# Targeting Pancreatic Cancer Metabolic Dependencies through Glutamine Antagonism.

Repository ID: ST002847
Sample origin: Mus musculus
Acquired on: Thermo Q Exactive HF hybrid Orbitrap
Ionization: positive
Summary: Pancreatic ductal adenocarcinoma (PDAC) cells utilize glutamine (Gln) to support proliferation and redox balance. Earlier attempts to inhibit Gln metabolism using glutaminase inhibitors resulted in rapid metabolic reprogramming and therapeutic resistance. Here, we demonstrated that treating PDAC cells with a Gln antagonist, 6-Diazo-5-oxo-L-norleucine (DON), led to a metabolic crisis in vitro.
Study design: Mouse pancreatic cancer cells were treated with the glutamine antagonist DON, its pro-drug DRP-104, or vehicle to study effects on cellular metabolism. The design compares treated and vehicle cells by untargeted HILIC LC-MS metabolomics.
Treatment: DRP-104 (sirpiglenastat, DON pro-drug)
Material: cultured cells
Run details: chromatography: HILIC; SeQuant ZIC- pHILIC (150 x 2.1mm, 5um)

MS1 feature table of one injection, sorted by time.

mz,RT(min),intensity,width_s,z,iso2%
151.0964,2.89,9.9e4,30,-,-
163.1116,2.89,9.8e4,18,-,-
816.6412,2.89,8.5e4,14,-,-
128.0530,2.89,8.1e4,26,-,-
277.0790,2.89,7.0e4,9,-,-
228.1228,2.89,6.9e4,33,-,-
123.0805,2.89,4.9e4,17,-,-
161.1324,2.89,4.5e4,13,-,-
464.3125,2.91,2.1e5,35,-,-
172.1695,2.91,1.6e5,19,-,-
601.3334,2.91,1.3e5,37,-,-
502.2915,2.91,1.3e5,34,-,-
279.0617,2.91,1.3e5,21,-,-
510.3544,2.91,1.0e5,36,-,-
398.2738,2.91,8.5e4,10,-,-
211.0965,2.91,7.8e4,12,-,-
258.1155,2.91,7.7e4,20,-,-
130.0863,2.91,6.0e4,19,-,-
627.5332,2.91,5.9e4,33,-,-
467.3317,2.91,5.8e4,39,-,-
187.1264,2.91,5.4e4,12,-,-
163.1328,2.93,1.9e5,15,-,-
434.3386,2.93,1.5e5,32,-,-
109.1014,2.93,1.4e5,34,-,-
520.3392,2.93,1.2e5,35,-,-
105.0338,2.93,7.4e4,21,-,-
496.2664,2.93,6.2e4,19,-,-
518.3207,2.93,5.0e4,21,-,-
705.5603,2.93,4.8e4,14,-,-
121.8950,2.95,1.8e5,9,-,-
279.0929,2.95,1.4e5,22,-,-
454.2917,2.95,1.1e5,35,-,-
262.1227,2.95,8.0e4,15,-,-
508.3388,2.95,7.0e4,28,-,-
217.1069,2.95,6.8e4,26,-,-
107.0706,2.95,6.3e4,22,-,-
219.1379,2.95,5.7e4,19,-,-
105.0702,2.95,5.7e4,20,-,-
111.0807,2.95,5.2e4,5,-,-
121.8730,2.98,2.3e5,11,-,-
216.1957,2.98,2.3e5,16,-,-
78.0100,2.98,1.8e5,5,-,-
440.3125,2.98,1.1e5,38,-,-
319.2262,2.98,9.6e4,15,-,-
476.3057,2.98,8.8e4,14,-,-
212.0394,2.98,8.1e4,59,-,-
357.9557,2.98,7.3e4,13,-,-
251.1639,2.98,6.6e4,12,-,-
225.1484,2.98,6.2e4,18,-,-
193.1222,2.98,6.1e4,35,-,-
321.1958,2.98,5.7e4,10,-,-
240.1957,2.98,5.3e4,12,-,-
317.1888,2.98,5.3e4,10,-,-
153.0909,2.98,4.4e4,10,-,-
88.0221,3.00,1.8e5,21,-,-
211.1330,3.00,9.1e4,22,-,-
257.2219,3.00,8.0e4,9,-,-
165.0909,3.00,7.6e4,26,-,-
325.2215,3.00,5.9e4,14,-,-
301.2157,3.00,5.7e4,11,-,-
121.9179,3.00,5.2e4,9,-,-
121.8871,3.00,4.9e4,10,-,-
78.0100,3.02,1.5e5,6,-,-
177.1273,3.02,9.0e4,18,-,-
337.2370,3.02,8.4e4,16,-,-
163.1482,3.02,5.5e4,7,-,-
169.1222,3.02,5.4e4,13,-,-
181.1586,3.02,5.1e4,7,-,-
173.1648,3.04,1.3e5,28,-,-
439.3000,3.04,1.2e5,29,-,-
454.3281,3.04,6.4e4,25,-,-
218.1384,3.04,6.2e4,10,-,-
227.1752,3.04,4.1e4,11,-,-
198.1852,3.06,1.3e5,20,-,-
432.2793,3.06,9.4e4,13,-,-
213.1595,3.06,6.6e4,16,-,-
201.1121,3.06,5.7e4,5,-,-
237.9109,3.06,5.5e4,14,-,-
151.1117,3.06,5.3e4,19,-,-
97.0652,3.06,4.2e4,7,-,-
793.6136,3.06,3.9e4,14,-,-
86.0970,3.08,2.4e5,131,-,-
247.1650,3.08,5.1e4,6,-,-
121.8744,3.10,2.5e5,25,-,-
121.8964,3.10,1.6e5,16,-,-
323.2057,3.10,1.6e5,10,-,-
77.9880,3.10,1.1e5,13,-,-
257.1491,3.10,1.0e5,58,-,-
340.2324,3.10,6.7e4,9,-,-
260.1853,3.10,6.4e4,9,-,-
230.2477,3.10,5.3e4,13,-,-
211.1441,3.10,5.2e4,8,-,-
796.5833,3.10,3.8e4,5,-,-
388.2534,3.12,1.6e5,11,-,-
117.0912,3.12,1.0e5,19,-,-
77.9989,3.12,1.0e5,9,-,-
343.2947,3.12,9.2e4,18,-,-
219.0948,3.12,6.8e4,17,-,-
782.6035,3.12,5.3e4,9,-,-
185.1284,3.12,4.7e4,20,-,-
88.0762,3.15,9.2e4,38,-,-
267.1798,3.15,8.7e4,11,-,-
213.0944,3.15,8.0e4,15,-,-
194.0967,3.15,5.8e4,8,-,-
210.1699,3.15,5.4e4,9,-,-
279.1697,3.15,4.9e4,6,-,-
430.0472,3.15,4.6e4,13,-,-
243.1698,3.15,4.6e4,11,-,-
692.5205,3.15,4.3e4,9,-,-
241.0967,3.17,6.0e4,9,-,-
179.0636,3.17,5.3e4,13,-,-
121.8513,3.19,1.8e5,18,-,-
327.2008,3.19,1.2e5,11,-,-
245.1857,3.19,9.6e4,10,-,-
135.1015,3.19,6.5e4,10,-,-
121.9188,3.19,5.6e4,11,-,-
283.2819,3.19,3.9e4,16,-,-
78.0105,3.21,1.8e5,12,-,-
121.8730,3.21,1.6e5,7,-,-
77.9993,3.21,1.3e5,22,-,-
121.1012,3.21,5.5e4,13,-,-
309.1902,3.21,4.7e4,7,-,-
212.1642,3.23,1.6e5,11,-,-
202.0860,3.23,7.3e4,12,-,-
230.1746,3.23,6.7e4,6,-,-
274.2736,3.23,5.3e4,20,-,-
342.2377,3.23,3.7e4,8,-,-
121.8970,3.25,2.3e5,12,-,-
78.0113,3.25,2.2e5,9,-,-
400.2432,3.25,1.0e5,281,-,-
453.3423,3.25,8.7e4,13,-,-
194.1174,3.25,6.8e4,63,-,-
158.0827,3.25,6.6e4,11,-,-
219.1124,3.25,6.5e4,12,-,-
179.1275,3.25,6.5e4,6,-,-
384.2203,3.25,5.8e4,28,-,-
77.9661,3.25,4.6e4,29,-,-
471.1043,3.25,4.2e4,10,-,-
121.8527,3.28,2.4e5,12,-,-
225.0864,3.28,2.3e5,9,-,-
256.1749,3.28,1.8e5,7,-,-
131.0684,3.28,1.7e5,10,-,-
438.1163,3.28,1.6e5,9,-,-
170.0598,3.28,1.6e5,8,-,-
394.1362,3.28,1.5e5,10,-,-
77.9893,3.28,1.4e5,14,-,-
231.1699,3.28,1.2e5,8,-,-
326.1490,3.28,1.2e5,9,-,-
198.1488,3.28,1.2e5,8,-,-
117.1024,3.28,1.0e5,36,-,-
169.0759,3.28,1.0e5,11,-,-
149.0959,3.28,9.9e4,9,-,-
78.0226,3.28,9.9e4,18,-,-
340.2588,3.28,9.8e4,7,-,-
267.1585,3.28,9.4e4,13,-,-
185.1171,3.28,8.3e4,13,-,-
77.9770,3.28,8.3e4,31,-,-
172.1330,3.28,8.2e4,24,-,-
80.0500,3.28,7.8e4,7,-,-
121.8307,3.28,7.3e4,11,-,-
187.1439,3.28,7.2e4,11,-,-
117.0574,3.28,7.1e4,7,-,-
107.0858,3.28,6.8e4,36,-,-
465.3439,3.28,6.4e4,17,-,-
212.0199,3.28,6.2e4,12,-,-
183.0916,3.28,5.9e4,6,-,-
215.1274,3.28,5.8e4,7,-,-
143.0814,3.28,5.7e4,56,-,-
121.8859,3.28,5.5e4,10,-,-
125.0961,3.28,5.5e4,7,-,-
139.1116,3.28,5.5e4,12,-,-
180.1018,3.28,5.4e4,24,-,-
85.0653,3.28,5.3e4,9,-,-
121.8535,3.31,2.1e5,17,-,-
121.8980,3.31,1.7e5,15,-,-
176.0737,3.31,1.4e5,7,-,-
77.9999,3.31,1.3e5,13,-,-
372.2827,3.31,1.1e5,9,-,-
342.2629,3.31,1.0e5,9,-,-
220.0964,3.31,1.0e5,6,-,-
388.1485,3.31,8.0e4,9,-,-
180.0808,3.31,7.7e4,7,-,-
285.1689,3.31,7.6e4,10,-,-
121.9198,3.31,7.5e4,13,-,-
201.1118,3.31,7.1e4,11,-,-
181.0646,3.31,7.0e4,11,-,-
174.1488,3.31,6.1e4,26,-,-
265.0030,3.31,5.9e4,8,-,-
184.1330,3.31,4.8e4,8,-,-
153.0908,3.31,4.5e4,8,-,-
170.1174,3.34,5.2e4,25,-,-
664.5257,3.34,3.9e4,55,-,-
121.8830,3.34,3.8e4,22,-,-
121.8757,3.36,2.2e5,16,-,-
77.9886,3.36,2.1e5,16,-,-
212.1501,3.36,1.3e5,10,-,-
705.5807,3.36,8.7e4,52,-,-
165.1121,3.36,5.4e4,13,-,-
430.0473,3.36,5.2e4,31,-,-
380.1727,3.36,5.0e4,14,-,-
228.1227,3.36,4.9e4,37,-,-
78.0115,3.39,1.7e5,9,-,-
638.3669,3.39,6.1e4,14,-,-
340.3567,3.39,5.0e4,35,-,-
156.1017,3.39,4.4e4,21,-,-
169.0858,3.39,4.0e4,25,-,-
254.2475,3.39,3.5e4,11,-,-
340.2920,3.39,3.3e4,8,-,-
78.0005,3.41,1.3e5,26,-,-
190.1072,3.41,4.5e4,21,-,-
111.0555,3.41,4.2e4,7,-,-
402.1761,3.43,2.5e5,30,1,-
88.0762,3.43,1.1e5,68,-,-
186.0582,3.43,6.3e4,19,-,-
214.1015,3.43,4.5e4,45,-,-
211.9829,3.43,4.2e4,161,-,-
584.5230,3.43,4.2e4,14,-,-
692.5209,3.43,3.7e4,35,-,-
129.0658,3.43,3.4e4,32,-,-
194.0844,3.45,1.7e5,63,-,-
156.0767,3.45,1.5e5,33,-,-
612.5538,3.45,1.3e5,55,1,-
213.0919,3.45,1.2e5,32,-,-
370.3542,3.45,6.3e4,86,-,-
403.9396,3.45,6.0e4,21,-,-
166.0861,3.45,5.5e4,34,-,-
150.0265,3.45,4.8e4,30,-,-
721.5548,3.45,4.7e4,59,-,-
149.0742,3.45,4.6e4,22,-,-
578.2723,3.45,3.5e4,22,-,-
300.2891,3.47,2.0e5,49,-,-
213.0948,3.47,1.9e5,17,-,-
250.0506,3.47,1.6e5,49,-,-
816.6447,3.47,1.2e5,17,-,-
487.5106,3.47,1.1e5,25,-,-
428.0494,3.47,9.4e4,49,-,-
823.6372,3.47,6.9e4,32,-,-
782.6036,3.47,5.8e4,39,1,-
780.5871,3.47,5.8e4,18,-,-
810.6797,3.47,4.9e4,49,-,-
781.5540,3.47,4.8e4,37,-,-
750.6261,3.47,3.9e4,9,-,-
552.4012,3.47,3.8e4,16,-,-
796.5826,3.47,3.5e4,35,-,-
212.0384,3.49,1.4e5,26,-,-
267.1446,3.49,1.3e5,28,-,-
77.9895,3.49,1.2e5,9,-,-
611.5594,3.49,7.7e4,52,-,-
649.6306,3.49,7.5e4,137,-,-
243.1489,3.49,4.8e4,27,-,-
263.0497,3.49,4.4e4,25,-,-
689.5577,3.49,4.1e4,37,-,-
705.5599,3.49,4.0e4,57,-,-
629.5483,3.49,3.6e4,6,-,-
194.0604,3.49,3.2e4,9,-,-
121.8767,3.51,1.7e5,15,-,-
157.1698,3.51,1.5e5,39,-,-
78.0121,3.51,1.5e5,14,-,-
121.8542,3.51,1.5e5,14,-,-
78.0011,3.51,1.1e5,17,-,-
78.0240,3.51,6.8e4,23,-,-
147.9835,3.51,6.7e4,41,-,-
77.9785,3.51,5.7e4,26,-,-
647.6151,3.51,5.3e4,82,-,-
755.5755,3.51,4.4e4,99,-,-
784.6187,3.51,4.0e4,44,-,-
764.5974,3.51,3.8e4,21,-,-
190.0531,3.51,3.3e4,8,-,-
78.0129,3.53,1.4e5,11,-,-
77.9908,3.53,1.3e5,4,-,-
703.5443,3.53,4.4e4,86,-,-
125.1073,3.55,7.9e4,55,-,-
646.5958,3.55,7.4e4,48,-,-
124.0870,3.55,7.3e4,51,-,-
235.0800,3.55,6.7e4,41,-,-
132.1019,3.55,4.6e4,38,-,-
311.2573,3.55,4.4e4,19,-,-
826.6655,3.55,4.2e4,39,-,-
139.0501,3.55,4.1e4,64,-,-
285.2419,3.55,3.5e4,32,-,-
771.5714,3.55,3.3e4,14,-,-
227.1750,3.58,1.4e5,30,-,-
78.0234,3.58,6.4e4,27,-,-
162.0581,3.58,5.6e4,28,-,-
125.0710,3.58,5.4e4,74,-,-
289.6403,3.58,3.8e4,15,-,-
202.1798,3.58,3.6e4,22,-,-
222.0524,3.58,3.5e4,9,-,-
353.2065,3.58,3.4e4,21,-,-
121.8989,3.60,1.5e5,13,-,-
121.8865,3.60,3.8e4,14,-,-
186.2214,3.60,3.7e4,41,-,-
283.2819,3.60,3.5e4,6,-,-
236.0727,3.60,3.5e4,36,-,-
212.1643,3.60,3.3e4,25,-,-
213.0947,3.62,2.0e5,21,-,-
212.0392,3.62,1.3e5,28,-,-
237.9109,3.62,4.8e4,17,-,-
368.4242,3.62,4.8e4,59,-,-
301.2924,3.62,4.5e4,31,-,-
843.6645,3.62,4.3e4,97,-,-
129.1023,3.62,3.8e4,17,-,-
340.2920,3.62,3.7e4,31,-,-
971.6695,3.62,3.7e4,10,-,-
149.0596,3.62,3.4e4,13,-,-
128.0706,3.62,3.4e4,19,-,-
121.8553,3.64,1.4e5,11,-,-
383.9870,3.64,8.5e4,48,-,-
264.0419,3.64,3.6e4,16,-,-
151.0613,3.64,3.5e4,51,-,-
212.1514,3.66,1.4e5,31,-,-
423.1816,3.66,1.2e5,44,-,-
265.9788,3.66,6.7e4,49,-,-
198.0525,3.66,5.1e4,11,-,-
207.1226,3.66,4.1e4,52,-,-
330.1443,3.66,3.3e4,11,-,-
180.1017,3.66,3.2e4,26,-,-
215.0940,3.68,1.2e5,55,-,-
790.5560,3.68,3.7e4,22,-,-
121.8998,3.71,1.5e5,14,-,-
816.6413,3.71,1.2e5,123,-,-
839.6329,3.71,7.2e4,90,-,-
672.6117,3.71,5.6e4,56,-,-
155.1066,3.71,4.9e4,27,-,-
151.0864,3.71,3.9e4,35,-,-
707.5758,3.71,3.7e4,52,-,-
638.5694,3.73,1.1e5,39,-,-
77.9797,3.73,5.5e4,13,-,-
138.0660,3.73,4.2e4,11,-,-
348.1549,3.73,4.1e4,36,-,-
586.5388,3.73,3.8e4,54,-,-
749.5870,3.73,3.7e4,17,-,-
828.6822,3.73,3.4e4,26,-,-
78.0132,3.75,1.4e5,13,-,-
77.9903,3.75,1.2e5,10,-,-
395.3987,3.75,5.4e4,74,-,-
385.9845,3.75,4.7e4,23,-,-
78.0248,3.75,4.4e4,13,-,-
121.9042,3.75,3.6e4,26,-,-
314.2764,3.75,3.2e4,27,-,-
646.6118,3.78,9.2e4,51,-,-
722.5951,3.78,8.0e4,154,-,-
581.5488,3.78,7.9e4,32,-,-
168.9929,3.78,7.6e4,10,-,-
398.8985,3.78,7.5e4,14,-,-
842.6608,3.78,6.2e4,79,-,-
706.5718,3.78,6.1e4,111,-,-
298.3462,3.78,5.2e4,63,-,-
729.5603,3.78,5.0e4,55,-,-
147.0551,3.78,4.9e4,23,-,-
384.2201,3.78,4.9e4,28,-,-
734.5985,3.78,4.5e4,37,-,-
637.5750,3.78,4.0e4,15,-,-
212.8288,3.78,3.4e4,17,-,-
648.6271,3.80,1.6e5,90,-,-
121.8785,3.80,1.5e5,14,-,-
121.9004,3.80,1.5e5,18,-,-
396.9010,3.80,1.4e5,13,-,-
78.0140,3.80,1.3e5,12,-,-
121.8566,3.80,1.3e5,7,-,-
169.0759,3.80,9.8e4,18,-,-
445.1639,3.80,9.0e4,36,-,-
736.5735,3.80,8.4e4,78,-,-
791.6241,3.80,7.7e4,81,-,-
749.6131,3.80,6.7e4,15,-,-
332.9634,3.80,6.7e4,14,-,-
89.0602,3.80,6.6e4,34,-,-
628.6009,3.80,6.2e4,32,-,-
97.0764,3.80,5.3e4,23,-,-
331.0015,3.80,3.7e4,34,-,-
741.5585,3.80,3.5e4,25,-,-
263.9806,3.83,1.4e5,52,-,-
77.9911,3.83,7.4e4,6,-,-
640.5854,3.83,5.3e4,45,-,-
77.9926,3.83,5.0e4,13,-,-
778.5724,3.83,3.5e4,15,-,-
487.6976,3.83,3.4e4,14,-,-
121.8792,3.85,1.1e5,13,-,-
121.9023,3.85,1.1e5,10,-,-
204.0872,3.85,4.4e4,47,-,-
563.5382,3.85,4.2e4,32,-,-
121.8889,3.85,4.1e4,14,-,-
184.9917,3.85,3.8e4,18,-,-
120.0557,3.88,1.1e5,14,-,-
212.0401,3.88,9.3e4,11,-,-
185.9842,3.88,4.5e4,22,-,-
116.0708,3.88,4.0e4,35,-,-
121.8557,3.90,1.5e5,15,-,-
78.0128,3.90,1.3e5,15,-,-
77.9898,3.90,1.3e5,7,-,-
77.9788,3.90,5.9e4,18,-,-
207.0044,3.90,5.1e4,24,-,-
302.3048,3.90,3.7e4,42,-,-
520.5075,3.90,3.5e4,35,-,-
121.8774,3.92,1.7e5,10,-,-
103.9557,3.92,1.1e5,243,-,-
78.0243,3.92,5.7e4,9,-,-
694.5633,3.92,4.2e4,59,-,-
121.8844,3.92,4.0e4,17,-,-
151.0324,3.92,4.0e4,10,-,-
